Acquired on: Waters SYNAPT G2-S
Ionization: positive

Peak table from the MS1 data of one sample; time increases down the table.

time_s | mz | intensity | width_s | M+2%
1255 | 182.191 | 3.0e2 | 8 | -
1255 | 281.089 | 2.8e2 | 16 | -
1255 | 226.010 | 2.3e2 | 10 | -
1255 | 571.596 | 2.2e2 | 11 | -
1255 | 570.452 | 2.2e2 | 8 | -
1255 | 430.085 | 1.9e2 | 31 | -
1256 | 234.917 | 2.0e2 | 12 | -
1256 | 416.037 | 1.8e2 | 12 | -
1256 | 307.050 | 1.8e2 | 26 | -
1256 | 214.252 | 1.8e2 | 8 | -
1256 | 258.997 | 1.7e2 | 13 | -
1257 | 780.156 | 5.1e2 | 8 | -
1257 | 472.455 | 4.0e2 | 12 | -
1257 | 247.030 | 3.3e2 | 12 | -
1257 | 170.128 | 2.7e2 | 39 | -
1257 | 277.104 | 2.3e2 | 25 | -
1258 | 158.978 | 2.4e2 | 10 | -
1258 | 333.011 | 1.8e2 | 12 | -
1259 | 488.512 | 2.5e2 | 10 | -
1259 | 155.974 | 2.0e2 | 28 | -
1260 | 232.919 | 4.8e2 | 14 | -
1260 | 460.479 | 2.9e2 | 6 | -
1260 | 783.140 | 2.8e2 | 41 | -
1260 | 489.317 | 1.7e2 | 8 | -
1261 | 144.032 | 4.8e2 | 8 | -
1261 | 376.930 | 4.2e2 | 4 | -
1261 | 242.283 | 2.5e2 | 12 | -
1261 | 158.996 | 2.4e2 | 18 | -
1262 | 659.476 | 3.3e2 | 9 | -
1262 | 452.917 | 2.9e2 | 13 | -
1262 | 280.095 | 2.1e2 | 40 | -
1262 | 227.006 | 1.8e2 | 16 | -
1262 | 376.352 | 1.8e2 | 9 | -
1263 | 787.224 | 3.3e2 | 15 | -
1263 | 268.264 | 2.0e2 | 9 | -
1263 | 633.110 | 1.7e2 | 15 | -
1265 | 420.968 | 3.4e2 | 20 | -
1265 | 260.956 | 2.7e2 | 38 | -
1265 | 539.157 | 2.4e2 | 6 | -
1266 | 614.182 | 3.3e2 | 7 | -
1266 | 635.412 | 1.7e2 | 7 | -
1267 | 708.125 | 4.9e2 | 19 | -
1267 | 423.195 | 4.3e2 | 12 | -
1267 | 368.421 | 3.5e2 | 23 | -
1267 | 837.241 | 2.2e2 | 5 | -
1267 | 344.984 | 1.9e2 | 27 | -
1267 | 284.047 | 1.7e2 | 6 | -
1268 | 570.601 | 3.6e2 | 14 | -
1268 | 500.478 | 3.1e2 | 27 | -
1268 | 787.231 | 3.0e2 | 6 | -
1268 | 209.173 | 2.4e2 | 7 | -
1268 | 141.004 | 2.3e2 | 57 | -
1268 | 632.112 | 2.2e2 | 21 | -
1268 | 324.985 | 2.1e2 | 34 | -
1268 | 294.924 | 1.9e2 | 5 | -
1269 | 363.371 | 4.5e2 | 18 | -
1269 | 247.031 | 2.5e2 | 4 | -
1269 | 145.027 | 2.3e2 | 14 | -
1269 | 547.359 | 2.0e2 | 17 | -
1269 | 374.376 | 1.9e2 | 21 | -
1269 | 838.231 | 1.8e2 | 7 | -
1269 | 531.527 | 1.8e2 | 9 | -
1269 | 165.113 | 1.8e2 | 35 | -
1270 | 258.278 | 3.8e2 | 80 | -
1270 | 376.356 | 3.1e2 | 14 | -
1270 | 139.123 | 2.9e2 | 17 | -
1270 | 570.585 | 2.3e2 | 8 | -
1270 | 727.223 | 2.1e2 | 23 | -
1270 | 342.015 | 1.9e2 | 17 | -
1271 | 836.241 | 4.6e2 | 10 | -
1271 | 285.041 | 2.9e2 | 12 | -
1271 | 663.448 | 2.7e2 | 8 | -
1271 | 689.197 | 2.6e2 | 19 | -
1271 | 708.118 | 2.5e2 | 7 | -
1272 | 332.965 | 2.4e2 | 12 | -
1272 | 452.916 | 2.3e2 | 15 | -
1272 | 259.938 | 1.9e2 | 28 | -
1273 | 241.990 | 4.2e2 | 24 | -
1273 | 204.983 | 2.4e2 | 27 | -
1273 | 783.147 | 2.1e2 | 10 | -
1274 | 133.063 | 4.6e2 | 29 | -
1274 | 333.040 | 2.0e2 | 7 | -
1274 | 429.238 | 1.9e2 | 25 | -
1275 | 394.439 | 3.4e2 | 12 | -
1275 | 631.108 | 3.4e2 | 43 | -
1275 | 294.928 | 3.1e2 | 9 | -
1275 | 614.172 | 2.6e2 | 23 | -
1275 | 247.028 | 1.7e2 | 10 | -
1277 | 240.232 | 2.8e2 | 37 | -
1277 | 529.512 | 2.2e2 | 48 | -
1277 | 637.461 | 1.8e2 | 14 | -
1278 | 781.157 | 3.4e2 | 10 | -
1278 | 356.069 | 3.1e2 | 41 | -
1278 | 306.305 | 2.7e2 | 23 | -
1278 | 357.066 | 2.6e2 | 28 | -
1278 | 709.123 | 2.4e2 | 26 | -
1278 | 365.153 | 2.4e2 | 38 | -
1278 | 430.440 | 2.3e2 | 11 | -
1278 | 216.940 | 2.1e2 | 49 | -
1278 | 726.219 | 2.1e2 | 4 | -
1279 | 139.914 | 4.6e2 | 31 | -
1279 | 429.087 | 3.8e2 | 5 | -
1279 | 356.066 | 2.7e2 | 17 | -
1279 | 321.128 | 1.8e2 | 14 | -
1281 | 538.161 | 4.6e2 | 36 | -
1281 | 474.464 | 3.5e2 | 58 | -
1281 | 571.601 | 2.6e2 | 10 | -
1281 | 473.450 | 1.7e2 | 9 | -
1282 | 785.228 | 5.4e2 | 22 | -
1282 | 708.130 | 4.1e2 | 16 | -
1282 | 763.218 | 2.6e2 | 10 | -
1282 | 160.902 | 1.8e2 | 14 | -
1282 | 615.454 | 1.7e2 | 15 | -
1283 | 528.509 | 4.7e2 | 39 | -
1283 | 504.110 | 1.7e2 | 14 | -
1284 | 488.506 | 4.4e2 | 18 | -
1284 | 552.628 | 3.2e2 | 7 | -
1284 | 400.981 | 2.4e2 | 25 | -
1284 | 283.048 | 1.8e2 | 10 | -
1285 | 689.189 | 1.8e2 | 5 | -
1285 | 204.983 | 1.8e2 | 25 | -
1286 | 725.224 | 3.0e2 | 18 | -
1286 | 198.974 | 2.3e2 | 20 | -
1286 | 160.900 | 2.1e2 | 28 | -
1287 | 401.219 | 3.5e2 | 13 | -
1287 | 472.445 | 2.5e2 | 19 | -
1287 | 360.950 | 2.5e2 | 7 | -
1287 | 518.942 | 2.0e2 | 13 | -
1287 | 577.122 | 2.0e2 | 13 | -
1288 | 321.131 | 2.4e2 | 38 | -
1288 | 420.963 | 2.4e2 | 12 | -
1288 | 542.567 | 2.3e2 | 9 | -
1289 | 415.033 | 5.2e2 | 14 | -
1289 | 341.016 | 4.9e2 | 22 | -
1289 | 689.200 | 2.4e2 | 7 | -
1289 | 247.032 | 2.3e2 | 8 | -
1289 | 159.018 | 2.2e2 | 13 | -
1289 | 374.376 | 1.8e2 | 14 | -
1289 | 207.029 | 1.7e2 | 12 | -
1290 | 707.135 | 3.4e2 | 10 | -
1290 | 282.049 | 2.7e2 | 18 | -
1290 | 727.223 | 2.3e2 | 13 | -
1290 | 570.600 | 2.1e2 | 14 | -
1292 | 519.135 | 3.0e2 | 17 | -
1292 | 294.928 | 2.9e2 | 48 | -
1292 | 409.178 | 2.9e2 | 8 | -
1292 | 689.185 | 1.9e2 | 6 | -
1292 | 531.528 | 1.9e2 | 27 | -
1293 | 194.155 | 3.2e2 | 11 | -
1293 | 149.024 | 2.4e2 | 21 | -
1293 | 571.593 | 2.2e2 | 22 | -
1293 | 129.102 | 1.9e2 | 30 | -
1293 | 523.597 | 1.9e2 | 68 | -
1294 | 169.133 | 4.2e2 | 25 | -
1294 | 360.334 | 2.8e2 | 10 | -
1294 | 360.961 | 2.0e2 | 8 | -
1294 | 281.088 | 2.0e2 | 28 | -
1294 | 332.373 | 1.7e2 | 14 | -
1295 | 322.989 | 3.5e2 | 30 | -
1295 | 143.038 | 3.0e2 | 34 | -
1295 | 214.252 | 2.8e2 | 8 | -
1295 | 326.965 | 2.1e2 | 17 | -
1295 | 787.222 | 1.8e2 | 12 | -
1296 | 763.213 | 3.4e2 | 17 | -
1296 | 176.874 | 2.9e2 | 26 | -
1296 | 403.411 | 2.0e2 | 46 | -
1297 | 155.974 | 2.0e2 | 29 | -
1297 | 430.438 | 2.0e2 | 13 | -
1298 | 422.470 | 4.3e2 | 5 | -
1298 | 266.997 | 2.7e2 | 8 | -
1298 | 394.441 | 2.6e2 | 5 | -
1298 | 784.144 | 2.4e2 | 12 | -
1298 | 217.103 | 2.3e2 | 62 | -
1298 | 409.183 | 2.1e2 | 11 | -
1299 | 262.981 | 3.9e2 | 17 | -
1299 | 726.225 | 3.0e2 | 7 | -
1299 | 633.112 | 2.2e2 | 7 | -
1299 | 374.340 | 2.1e2 | 10 | -
1300 | 782.150 | 4.4e2 | 18 | -
1300 | 130.159 | 3.6e2 | 12 | -
1300 | 529.515 | 2.1e2 | 20 | -
1300 | 333.012 | 1.8e2 | 13 | -
1302 | 689.195 | 2.9e2 | 14 | -
1302 | 360.385 | 2.8e2 | 16 | -
1302 | 301.020 | 2.1e2 | 18 | -
1302 | 803.229 | 1.7e2 | 17 | -
1303 | 277.102 | 3.2e2 | 14 | -
1303 | 436.942 | 3.0e2 | 25 | -
1303 | 392.246 | 2.7e2 | 8 | -
1303 | 100.971 | 2.2e2 | 9 | -
1303 | 453.208 | 1.8e2 | 7 | -
1303 | 332.936 | 1.7e2 | 16 | -
1304 | 361.105 | 1.9e2 | 16 | -
1304 | 141.003 | 1.9e2 | 12 | -
1304 | 158.996 | 1.9e2 | 47 | -
1305 | 522.594 | 3.9e2 | 15 | -
1305 | 781.159 | 3.2e2 | 9 | -
1305 | 416.035 | 2.1e2 | 17 | -
1305 | 804.237 | 1.8e2 | 25 | -
1306 | 785.221 | 3.7e2 | 7 | -
